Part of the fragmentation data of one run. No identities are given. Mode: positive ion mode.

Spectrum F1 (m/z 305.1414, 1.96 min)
m/z intensity
98.019 7
107.008 5
110.027 4
116.031 4
123.037 5
128.031 6
131.049 5
140.035 4
142.048 7
158.048 26
214.030 4
303.122 5
303.162 7
305.142 100

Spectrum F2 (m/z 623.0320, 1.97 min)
m/z intensity
287.929 5
289.926 7
331.940 11
351.948 9
393.961 18
413.967 15
415.965 14
455.981 19
475.988 20
477.983 35
540.003 95
541.007 11
558.014 34
623.032 100

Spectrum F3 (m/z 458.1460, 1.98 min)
m/z intensity
110.032 12
122.033 27
123.041 14
124.049 6
139.063 7
167.062 7
253.092 51
254.094 7
281.088 100
282.093 19
283.085 5
314.072 34
315.079 29
458.147 25

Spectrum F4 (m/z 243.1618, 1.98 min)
m/z intensity
81.024 12
84.035 9
102.050 100
123.079 41
128.069 8
195.942 4

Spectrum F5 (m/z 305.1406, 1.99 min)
m/z intensity
106.024 5
121.027 6
123.040 7
124.048 5
137.043 5
147.050 4
151.035 6
158.048 9
159.085 5
227.084 4
263.885 6
289.139 5
303.147 12
305.141 100

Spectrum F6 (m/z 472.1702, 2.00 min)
m/z intensity
104.031 12
106.025 12
122.034 10
160.012 57
164.040 17
183.013 15
191.052 8
211.027 8
213.042 8
229.041 22
281.094 11
295.113 100
296.119 25
315.085 9

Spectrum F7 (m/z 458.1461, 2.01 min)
m/z intensity
110.031 13
122.033 30
123.041 12
139.063 7
167.062 7
253.091 47
254.094 7
281.089 100
282.092 15
283.086 5
314.072 35
315.077 31
316.076 6
458.146 27

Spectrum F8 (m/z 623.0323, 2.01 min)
m/z intensity
291.921 4
331.941 7
351.948 6
393.959 17
413.968 10
415.965 9
455.981 14
457.976 5
475.988 17
477.984 30
540.003 83
541.006 9
558.014 28
623.033 100

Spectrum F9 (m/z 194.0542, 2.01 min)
m/z intensity
76.991 25
79.007 14
91.009 10
95.006 73
105.004 50
107.010 52
110.028 15
123.005 11
132.045 12
132.924 13
138.031 100
148.940 9
150.936 16
168.947 9

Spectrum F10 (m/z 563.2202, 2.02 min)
m/z intensity
110.031 50
122.035 24
123.041 88
124.048 100
125.055 11
221.116 32
251.079 22
253.089 18
263.075 10
264.085 26
281.083 21
283.103 20
545.212 23
563.214 31

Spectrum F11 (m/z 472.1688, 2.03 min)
m/z intensity
104.028 18
122.041 20
160.011 49
161.012 6
164.039 13
191.055 8
213.044 6
229.042 9
253.097 9
281.094 18
295.113 100
296.113 6
315.080 11
333.074 6

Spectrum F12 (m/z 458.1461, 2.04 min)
m/z intensity
110.032 10
122.033 28
123.041 14
139.063 5
167.062 7
251.078 5
253.091 55
254.094 7
281.089 100
282.091 16
314.071 38
315.079 31
316.075 5
458.146 27

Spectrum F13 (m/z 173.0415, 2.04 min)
m/z intensity
104.008 36
105.006 5
128.013 37
145.042 9
155.028 100
156.031 10
173.042 23

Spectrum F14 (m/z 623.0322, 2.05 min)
m/z intensity
289.925 5
331.939 11
351.947 6
393.960 15
413.969 11
415.963 10
455.980 14
457.977 5
475.987 18
477.983 30
540.003 83
541.007 10
558.013 28
623.032 100

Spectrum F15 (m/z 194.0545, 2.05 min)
m/z intensity
76.991 29
79.007 28
95.006 73
105.004 55
105.032 10
107.008 67
108.998 8
110.032 19
123.006 14
132.923 23
135.044 7
138.031 100
150.937 23
168.949 9

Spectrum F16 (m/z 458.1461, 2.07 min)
m/z intensity
110.031 10
122.034 27
123.041 13
124.049 5
139.063 6
167.062 6
253.092 50
254.095 6
281.089 100
282.092 14
314.072 33
315.079 28
316.075 5
458.146 25

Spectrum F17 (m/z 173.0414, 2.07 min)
m/z intensity
104.008 34
128.013 37
145.042 8
155.028 100
156.031 11
173.041 23

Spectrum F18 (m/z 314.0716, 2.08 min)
m/z intensity
80.998 10
106.024 10
110.031 100
122.034 56
123.042 39
132.009 18
137.048 13
139.063 10
144.014 29
223.076 13
251.078 13
253.091 73
281.089 80
282.094 16

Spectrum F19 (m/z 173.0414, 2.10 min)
m/z intensity
104.008 35
105.007 4
128.013 34
145.042 10
155.028 100
156.031 10
173.041 20

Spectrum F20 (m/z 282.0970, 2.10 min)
m/z intensity
110.031 51
122.033 4
123.041 100
124.049 66
125.052 5
137.047 13
139.064 4
144.013 9
204.087 8
221.116 16
253.091 21

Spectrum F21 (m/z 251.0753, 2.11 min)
m/z intensity
135.032 5
179.023 41
183.030 12
192.033 15
210.045 100
211.048 8
220.054 61
221.057 6
234.048 4
251.075 62

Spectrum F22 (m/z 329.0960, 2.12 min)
m/z intensity
110.032 38
122.034 22
123.041 100
124.048 16
137.047 19
139.063 10
144.016 10
177.083 8
191.102 19
219.101 7
221.114 15
253.092 36
281.089 11
329.097 26

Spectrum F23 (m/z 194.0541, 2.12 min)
m/z intensity
76.992 23
79.008 16
83.015 10
85.008 6
95.007 24
105.004 21
105.030 5
107.008 34
109.000 5
110.031 23
123.004 6
138.031 100
150.937 8
151.018 5

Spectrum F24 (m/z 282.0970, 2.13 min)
m/z intensity
110.031 50
122.033 5
123.042 100
124.049 70
137.047 12
139.063 5
144.013 9
204.088 7
221.116 14
223.079 5
253.091 24

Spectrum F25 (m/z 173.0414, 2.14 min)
m/z intensity
104.009 38
128.013 32
129.015 4
145.042 9
155.028 100
156.032 11
173.041 22

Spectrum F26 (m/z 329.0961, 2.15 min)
m/z intensity
110.031 49
122.033 40
123.041 100
124.048 23
137.047 22
139.062 13
144.014 15
177.084 9
191.101 21
219.100 10
221.115 16
253.091 39
281.089 17
329.096 27

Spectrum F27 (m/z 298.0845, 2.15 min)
m/z intensity
89.016 34
106.957 20
110.031 83
122.033 23
123.041 100
124.049 71
133.050 26
137.047 15
139.063 13
144.014 20
251.075 12
253.092 63
281.089 96
282.091 13

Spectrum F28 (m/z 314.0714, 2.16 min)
m/z intensity
110.031 100
122.034 38
123.041 45
124.048 9
137.047 12
139.063 11
144.014 38
163.066 9
223.078 15
251.076 17
253.091 76
254.095 9
281.089 94
282.092 13

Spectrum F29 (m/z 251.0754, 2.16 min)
m/z intensity
179.022 40
180.026 5
183.030 14
192.032 19
210.045 100
211.047 8
220.054 58
221.057 6
251.075 72

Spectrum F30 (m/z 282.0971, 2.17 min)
m/z intensity
89.015 4
110.031 45
122.034 5
123.042 100
124.049 62
125.052 5
137.047 11
144.014 8
204.087 7
221.116 13
223.078 4
253.091 19

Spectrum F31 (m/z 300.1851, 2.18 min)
m/z intensity
89.015 47
110.031 100
122.034 27
123.042 99
124.049 57
133.051 18
137.048 18
144.014 31
167.063 12
221.115 13
223.077 15
251.076 11
253.091 43
281.089 43

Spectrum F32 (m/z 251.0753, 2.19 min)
m/z intensity
135.031 4
165.018 4
178.014 4
179.022 50
180.026 6
183.031 17
192.032 19
210.045 100
211.047 10
220.054 67
221.056 7
251.076 56

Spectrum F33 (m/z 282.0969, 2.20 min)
m/z intensity
110.031 47
122.033 5
123.042 100
124.049 63
137.047 12
144.014 8
204.088 7
221.116 16
223.077 5
253.092 19

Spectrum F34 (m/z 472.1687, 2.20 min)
m/z intensity
104.029 8
107.009 7
113.999 10
122.042 18
123.043 6
160.011 55
164.041 13
183.011 9
229.041 14
257.038 8
263.127 10
281.089 7
295.112 100
296.116 17

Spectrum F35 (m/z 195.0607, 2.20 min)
m/z intensity
76.992 57
79.008 41
85.008 18
91.010 12
95.006 98
105.004 94
105.027 17
107.009 100
123.005 13
138.032 36
150.936 29
151.006 78
173.955 10
195.062 23

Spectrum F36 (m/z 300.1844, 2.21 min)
m/z intensity
81.023 9
106.958 13
110.031 89
111.035 10
122.033 27
123.042 100
124.049 52
137.048 13
139.063 11
144.014 29
178.059 11
223.078 12
253.091 41
281.089 45

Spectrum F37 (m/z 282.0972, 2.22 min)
m/z intensity
110.031 43
122.034 5
123.042 100
124.049 59
125.053 4
137.047 12
139.063 4
144.014 6
204.088 7
221.116 13
253.092 19

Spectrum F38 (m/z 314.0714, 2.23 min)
m/z intensity
106.025 23
110.031 97
122.034 39
123.042 37
132.008 100
137.048 19
139.064 17
144.014 33
150.022 25
225.079 19
251.075 23
253.092 68
281.089 87
282.093 14

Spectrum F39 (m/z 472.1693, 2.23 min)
m/z intensity
104.030 5
107.008 5
113.998 11
122.041 12
123.043 5
160.011 39
164.040 12
183.012 5
191.053 5
229.041 11
257.039 7
281.088 5
295.112 100
296.116 20

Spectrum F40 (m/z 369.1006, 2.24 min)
m/z intensity
107.009 22
110.031 12
113.998 41
122.035 11
123.042 12
124.049 11
128.016 78
160.011 100
173.041 11
174.029 52
193.070 38
263.127 10
279.098 18
325.107 10

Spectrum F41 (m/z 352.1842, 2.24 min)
m/z intensity
106.024 11
113.998 34
122.033 5
123.041 5
128.034 7
149.038 6
158.050 38
159.053 4
160.011 100
161.014 12
162.008 6
191.054 6
350.176 14
352.184 8

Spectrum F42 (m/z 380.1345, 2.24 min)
m/z intensity
106.024 91
110.031 87
116.032 31
122.034 90
123.041 100
124.048 69
134.024 50
139.064 43
147.058 34
158.049 83
175.077 31
221.117 29
253.091 34
281.089 30

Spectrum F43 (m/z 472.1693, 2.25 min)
m/z intensity
104.029 9
113.998 11
122.043 14
124.997 5
160.011 45
164.040 10
183.012 5
191.053 5
211.027 5
229.041 9
257.039 6
295.112 100
296.115 14

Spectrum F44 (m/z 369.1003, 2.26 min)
m/z intensity
86.981 8
99.998 10
107.009 17
110.031 8
113.998 31
122.033 12
123.041 15
128.016 76
136.041 10
160.011 100
174.029 43
193.070 41
229.042 9
279.098 20

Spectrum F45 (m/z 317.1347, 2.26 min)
m/z intensity
106.025 15
110.031 4
123.041 5
132.008 100
133.012 10
150.022 22
225.079 18

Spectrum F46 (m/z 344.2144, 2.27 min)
m/z intensity
89.015 100
91.010 10
106.025 30
107.028 8
110.032 10
123.041 15
133.050 82
148.043 29
173.042 11
177.083 20
253.088 9
255.094 18
281.089 9
342.138 10

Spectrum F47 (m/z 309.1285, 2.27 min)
m/z intensity
86.015 30
106.024 25
110.028 12
116.032 69
122.032 15
123.042 19
135.043 10
158.050 100
159.051 17
161.061 11
204.073 14
291.115 11
307.147 13
309.129 49

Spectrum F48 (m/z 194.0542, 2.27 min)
m/z intensity
76.991 47
79.008 30
91.010 10
95.006 100
96.011 6
105.004 85
106.007 12
107.008 77
138.032 6
146.063 6
148.028 5
150.936 7
167.041 5
178.057 5

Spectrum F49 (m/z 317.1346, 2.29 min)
m/z intensity
106.025 12
132.008 100
133.012 8
150.022 22
225.079 14

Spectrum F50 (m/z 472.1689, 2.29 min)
m/z intensity
104.030 6
107.009 5
113.998 9
122.043 14
124.997 5
160.011 43
164.039 12
183.012 6
191.054 6
229.042 11
257.040 7
295.113 100
296.116 17
351.089 5

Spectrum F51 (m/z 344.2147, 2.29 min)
m/z intensity
89.017 25
106.025 49
110.032 80
122.033 30
123.042 57
124.049 32
133.051 29
148.042 35
175.063 20
202.081 21
253.090 81
255.092 27
281.089 100
342.189 21

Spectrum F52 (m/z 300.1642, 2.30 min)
m/z intensity
81.024 34
83.999 71
91.011 50
93.027 96
94.029 19
95.043 37
102.013 34
107.045 100
110.032 39
123.042 36
124.049 21
130.013 67
135.081 22
148.028 63

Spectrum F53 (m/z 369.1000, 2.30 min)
m/z intensity
99.998 11
107.009 20
113.998 34
123.041 9
128.016 85
129.019 10
136.999 10
160.011 100
161.014 9
174.029 50
193.070 46
229.040 9
279.098 18
325.108 11

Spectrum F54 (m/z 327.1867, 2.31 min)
m/z intensity
91.011 19
99.997 19
106.024 19
107.008 21
110.031 24
122.034 25
123.041 50
128.015 100
139.041 49
174.029 38
191.055 28
193.068 32
195.109 29
325.146 23

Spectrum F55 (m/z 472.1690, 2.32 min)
m/z intensity
104.030 8
107.009 7
113.998 9
122.043 15
160.011 43
164.040 12
183.012 6
191.054 6
211.029 5
229.041 12
257.039 7
295.112 100
296.116 16
351.089 5

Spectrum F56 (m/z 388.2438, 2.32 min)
m/z intensity
89.015 74
110.031 31
122.034 25
123.042 24
133.050 100
144.068 20
177.083 26
253.091 30
254.094 35
255.090 17
281.089 53
282.092 62
283.087 25
315.073 14

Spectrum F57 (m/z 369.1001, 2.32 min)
m/z intensity
86.982 10
89.016 14
106.025 9
107.009 18
113.998 38
123.042 9
128.016 97
133.050 10
146.030 11
160.011 100
173.041 11
174.029 53
193.071 43
279.098 20

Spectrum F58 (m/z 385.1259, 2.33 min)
m/z intensity
89.015 7
110.032 21
122.034 15
123.041 11
133.050 7
139.063 6
144.014 7
251.076 8
253.092 58
254.094 8
281.089 100
282.093 18
314.072 22
315.078 6

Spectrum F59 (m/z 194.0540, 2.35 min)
m/z intensity
76.992 46
79.007 27
85.008 10
95.006 80
96.009 5
105.003 88
105.030 4
106.007 6
107.009 100
108.012 7
128.032 5
178.057 4

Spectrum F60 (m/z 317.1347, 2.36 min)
m/z intensity
106.024 92
107.028 8
110.031 5
122.034 8
123.042 9
132.008 63
133.012 8
150.022 11
194.091 17
197.080 8
225.079 100
226.083 14
270.118 12
281.089 6

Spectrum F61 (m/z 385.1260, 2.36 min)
m/z intensity
110.031 23
113.998 8
122.034 44
123.042 21
128.016 9
139.062 10
160.011 15
167.062 12
253.091 56
254.094 8
281.089 100
282.092 15
314.072 18
385.128 10

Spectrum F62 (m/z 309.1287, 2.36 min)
m/z intensity
86.015 16
106.025 17
107.008 8
116.032 53
128.032 8
131.050 7
143.049 7
158.049 100
159.052 9
175.050 7
197.102 9
205.071 7
307.064 8
309.129 46

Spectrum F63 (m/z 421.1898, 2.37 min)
m/z intensity
122.034 17
123.041 13
124.049 6
221.116 31
249.114 100
250.117 14

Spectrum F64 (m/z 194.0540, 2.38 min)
m/z intensity
76.992 44
79.008 25
85.007 16
91.010 8
95.006 86
105.004 90
107.009 100
108.012 6
118.028 4

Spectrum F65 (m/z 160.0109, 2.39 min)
m/z intensity
86.981 56
91.010 7
99.978 9
113.999 100
115.003 8
115.014 8
116.023 12
117.021 7
119.048 10
141.997 13
142.032 7
146.040 9
147.045 11
160.011 6

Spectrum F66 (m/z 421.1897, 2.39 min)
m/z intensity
122.034 18
123.041 12
124.049 6
221.116 31
222.118 4
249.114 100
250.117 15

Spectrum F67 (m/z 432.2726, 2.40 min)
m/z intensity
106.025 25
110.031 51
122.034 26
123.041 100
124.049 96
132.009 38
160.011 17
167.064 10
173.041 31
221.115 24
253.092 32
281.087 29
430.206 10
430.248 11

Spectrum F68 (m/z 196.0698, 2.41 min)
m/z intensity
76.992 44
79.008 26
85.007 33
95.006 75
96.010 5
105.004 80
106.008 8
106.024 14
107.008 100
108.012 10
178.057 13

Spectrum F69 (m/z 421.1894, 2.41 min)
m/z intensity
122.034 16
123.041 9
221.116 27
249.114 100
250.117 15

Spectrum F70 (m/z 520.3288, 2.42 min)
m/z intensity
87.000 6
89.016 72
106.025 5
123.041 4
133.050 100
134.053 6
160.011 6
173.040 5
177.083 38
221.115 7
503.302 10

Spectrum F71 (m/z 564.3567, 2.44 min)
m/z intensity
86.999 6
89.015 60
106.024 8
131.034 5
133.050 100
134.053 7
160.011 10
177.083 39
193.071 6
221.115 8
237.112 10
249.114 4
547.329 14
548.333 4

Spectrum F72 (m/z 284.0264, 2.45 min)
m/z intensity
72.963 17
81.024 12
96.881 12
104.941 100
106.024 15
106.958 99
110.031 19
117.953 19
123.042 55
124.048 30
138.936 66
163.081 12
166.934 14
220.988 12

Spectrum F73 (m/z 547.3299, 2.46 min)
m/z intensity
89.016 55
98.018 22
106.024 38
110.022 17
113.998 17
133.051 58
140.036 30
160.011 100
164.041 18
173.041 36
176.063 16
177.084 21
201.039 21
367.139 43

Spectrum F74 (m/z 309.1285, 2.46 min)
m/z intensity
86.016 20
106.025 8
107.009 13
110.020 7
116.032 60
117.033 7
123.042 5
128.034 7
132.030 5
158.049 100
159.054 8
175.058 5
205.071 8
309.130 48

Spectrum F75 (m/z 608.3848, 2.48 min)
m/z intensity
89.015 52
106.024 11
133.050 78
134.054 8
160.011 100
161.014 8
173.042 49
174.029 11
177.083 30
191.055 14
221.114 8
325.107 23
350.104 10
591.358 8

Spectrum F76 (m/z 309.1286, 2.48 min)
m/z intensity
86.015 26
98.017 5
107.008 12
110.020 7
116.032 67
117.035 6
128.032 5
136.039 7
158.049 100
159.053 12
173.065 6
190.060 5
205.071 8
309.129 54

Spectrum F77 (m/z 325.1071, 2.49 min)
m/z intensity
86.982 9
99.997 12
107.009 22
114.982 4
128.016 100
129.020 7
136.040 7
146.030 8
151.054 6
174.029 40
178.058 6
193.070 38
279.098 19
325.107 8

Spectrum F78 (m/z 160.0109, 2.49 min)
m/z intensity
70.016 11
86.982 45
91.011 7
106.023 25
113.998 100
115.015 6
115.997 7
128.026 6
130.026 5
131.024 6
132.032 25
133.039 17
144.036 6
160.010 7

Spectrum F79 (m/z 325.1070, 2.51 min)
m/z intensity
86.981 9
99.998 9
107.009 21
126.000 5
128.016 100
129.019 7
136.041 9
146.029 8
151.053 4
174.029 41
193.070 37
279.099 19
325.107 8

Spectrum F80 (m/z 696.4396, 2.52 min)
m/z intensity
89.016 7
124.050 5
133.050 13
160.011 100
161.014 8
177.082 6
191.055 10
193.069 6
293.079 5
325.108 17
341.103 6
350.105 10
369.100 6
447.200 6

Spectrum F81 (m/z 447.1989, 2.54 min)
m/z intensity
106.024 15
122.034 100
123.041 50
137.048 8
139.063 41
160.011 13
167.062 21
191.102 9
197.036 9
207.022 14
219.100 13
225.035 8
281.101 11
447.200 85

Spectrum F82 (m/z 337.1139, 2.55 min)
m/z intensity
86.982 12
106.024 62
113.998 41
128.016 18
134.024 10
160.011 100
173.042 11
174.028 24
189.041 11
201.040 12
279.098 10
324.124 11
333.076 11
335.106 47

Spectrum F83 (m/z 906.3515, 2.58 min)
m/z intensity
122.043 7
160.011 12
295.112 100
296.116 15
313.124 10
351.090 5
472.169 20
473.173 5

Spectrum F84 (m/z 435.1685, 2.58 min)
m/z intensity
93.012 11
106.025 18
123.042 5
132.009 100
133.011 7
150.022 20
160.011 8
225.080 8
269.074 7
325.104 7

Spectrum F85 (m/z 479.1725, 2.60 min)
m/z intensity
110.031 45
123.042 100
124.049 99
125.053 8
137.047 9
144.014 4
221.116 24
249.114 9
253.092 36
254.098 9
281.090 13
282.095 6
283.105 5
479.174 28

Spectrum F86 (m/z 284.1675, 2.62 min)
m/z intensity
69.021 5
79.008 12
81.024 100
82.027 5
83.999 34
95.042 37
102.013 16
123.041 7
130.013 30
137.097 12
148.027 21

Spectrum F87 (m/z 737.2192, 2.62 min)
m/z intensity
128.016 8
160.011 97
161.014 7
174.029 33
193.070 20
279.098 20
325.107 100
326.110 17
327.106 6
351.089 13
369.100 70
370.103 14
371.100 4

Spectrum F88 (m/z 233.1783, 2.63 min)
m/z intensity
68.996 27
83.040 8
151.090 100
152.093 8
233.179 95

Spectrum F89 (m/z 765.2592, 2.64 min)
m/z intensity
128.016 7
160.011 92
161.015 6
174.029 31
193.070 17
279.098 17
280.102 4
325.107 100
326.110 19
327.107 6
351.089 12
369.100 46
370.103 9

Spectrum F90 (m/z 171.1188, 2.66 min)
m/z intensity
71.996 100
83.040 22
89.027 24
104.008 7
128.014 13
143.052 4
155.028 25
171.120 31

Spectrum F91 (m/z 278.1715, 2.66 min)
m/z intensity
91.011 45
105.029 60
117.031 66
155.053 41
178.049 27
179.056 35
191.058 100
192.064 25
203.060 29
204.067 34
205.075 56
218.085 74
233.110 89
278.173 43

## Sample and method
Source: Pseudo-nitzschia multistriata
Acquired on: impact HD
Sample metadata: material: culture supernatant (exometabolome); extract: methanol; C18 solid phase extraction
Project: Pseudo-nitzschia multistriata
MassIVE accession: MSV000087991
